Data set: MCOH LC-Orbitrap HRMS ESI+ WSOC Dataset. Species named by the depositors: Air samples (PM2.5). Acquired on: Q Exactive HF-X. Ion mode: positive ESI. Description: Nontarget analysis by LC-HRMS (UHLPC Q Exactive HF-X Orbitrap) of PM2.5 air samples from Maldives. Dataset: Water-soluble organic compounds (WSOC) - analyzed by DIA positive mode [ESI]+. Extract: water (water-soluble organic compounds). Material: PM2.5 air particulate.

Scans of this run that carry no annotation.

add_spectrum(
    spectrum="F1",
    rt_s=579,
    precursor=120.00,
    x=[53.039, 55.055, 58.065, 59.073, 60.045, 65.039, 67.054, 79.059, 81.077, 91.059, 95.054, 100.079, 110.060, 118.086],
    abundance=[41.31, 75.83, 72.66, 51.61, 93.16, 61.87, 74.51, 73.63, 42.53, 100.00, 46.48, 34.40, 52.64, 43.70]
)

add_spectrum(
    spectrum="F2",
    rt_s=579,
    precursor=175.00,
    x=[55.055, 65.039, 67.054, 71.060, 79.059, 81.077, 83.093, 91.059, 93.074, 95.054, 95.090, 105.071, 119.086, 123.081],
    abundance=[50.78, 59.08, 61.33, 41.70, 57.71, 51.03, 39.33, 100.00, 56.49, 52.15, 94.09, 48.78, 57.13, 63.87]
)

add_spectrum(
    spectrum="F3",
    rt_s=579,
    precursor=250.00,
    x=[53.039, 55.055, 59.061, 65.039, 71.061, 79.059, 91.060, 93.074, 95.054, 99.048, 107.087, 109.065, 115.054, 133.101],
    abundance=[13.29, 10.80, 100.00, 19.67, 12.61, 16.89, 30.57, 11.27, 21.75, 10.94, 11.48, 11.79, 14.20, 12.45]
)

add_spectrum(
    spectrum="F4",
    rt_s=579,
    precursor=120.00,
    x=[53.039, 55.055, 58.065, 59.073, 60.045, 65.039, 67.054, 79.059, 81.077, 91.059, 95.054, 100.079, 110.060, 118.086],
    abundance=[41.67, 73.49, 79.54, 61.52, 90.43, 63.33, 73.24, 75.63, 37.18, 100.00, 43.95, 36.08, 50.44, 46.53]
)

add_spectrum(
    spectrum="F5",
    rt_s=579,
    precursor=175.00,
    x=[55.055, 65.039, 67.054, 79.059, 81.077, 83.093, 91.059, 93.074, 95.054, 95.090, 105.071, 107.050, 119.086, 123.081],
    abundance=[47.19, 55.62, 59.28, 52.25, 58.84, 43.24, 100.00, 54.44, 50.20, 88.67, 53.22, 41.58, 58.40, 60.55]
)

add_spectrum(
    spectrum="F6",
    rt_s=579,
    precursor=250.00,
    x=[53.039, 59.061, 65.039, 71.060, 77.041, 79.059, 81.077, 91.059, 93.074, 95.054, 99.048, 109.065, 115.054, 133.101],
    abundance=[12.82, 100.00, 19.18, 11.86, 10.60, 16.02, 10.81, 29.54, 10.58, 20.30, 10.79, 11.04, 11.88, 10.91]
)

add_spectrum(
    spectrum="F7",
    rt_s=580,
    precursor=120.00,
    x=[53.039, 55.055, 58.065, 59.073, 60.045, 65.039, 67.054, 79.059, 81.077, 91.059, 95.054, 100.079, 110.060, 118.086],
    abundance=[47.78, 78.22, 77.20, 62.84, 96.19, 71.14, 67.53, 75.29, 42.58, 100.00, 47.14, 38.40, 48.32, 46.61]
)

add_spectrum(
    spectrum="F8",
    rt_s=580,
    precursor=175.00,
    x=[55.055, 65.039, 67.054, 79.059, 81.077, 83.093, 91.059, 93.074, 95.054, 95.090, 105.071, 119.049, 119.086, 123.081],
    abundance=[54.79, 61.33, 60.74, 57.08, 57.47, 44.56, 100.00, 57.23, 53.37, 87.01, 51.17, 43.16, 54.79, 59.86]
)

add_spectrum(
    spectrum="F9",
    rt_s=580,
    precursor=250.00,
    x=[53.039, 55.055, 59.061, 65.039, 71.060, 77.041, 79.059, 81.077, 91.060, 95.054, 107.087, 109.065, 115.054, 121.029],
    abundance=[13.06, 10.35, 100.00, 19.54, 10.51, 10.17, 15.03, 11.47, 28.08, 18.76, 10.23, 11.65, 13.40, 10.39]
)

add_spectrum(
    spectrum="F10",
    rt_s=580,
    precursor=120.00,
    x=[53.039, 55.055, 58.065, 59.073, 60.045, 65.039, 67.054, 79.059, 81.077, 91.059, 95.054, 100.079, 110.060, 118.086],
    abundance=[38.75, 75.39, 87.16, 62.40, 97.85, 68.60, 71.97, 75.73, 40.94, 100.00, 43.26, 39.38, 45.73, 49.68]
)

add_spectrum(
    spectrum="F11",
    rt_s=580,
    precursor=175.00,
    x=[55.055, 65.039, 67.054, 72.044, 79.059, 81.077, 91.059, 93.074, 95.054, 95.090, 105.071, 119.049, 119.086, 123.081],
    abundance=[42.19, 58.06, 54.00, 42.07, 57.57, 53.76, 100.00, 49.39, 52.64, 73.00, 47.56, 41.85, 44.26, 55.81]
)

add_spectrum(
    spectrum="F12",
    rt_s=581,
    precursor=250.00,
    x=[53.039, 55.055, 59.061, 65.039, 67.054, 71.060, 79.059, 81.077, 91.059, 93.074, 95.053, 109.065, 115.054, 121.028],
    abundance=[12.89, 12.33, 100.00, 21.66, 10.90, 10.60, 17.27, 12.30, 31.76, 11.22, 20.64, 11.79, 13.22, 11.05]
)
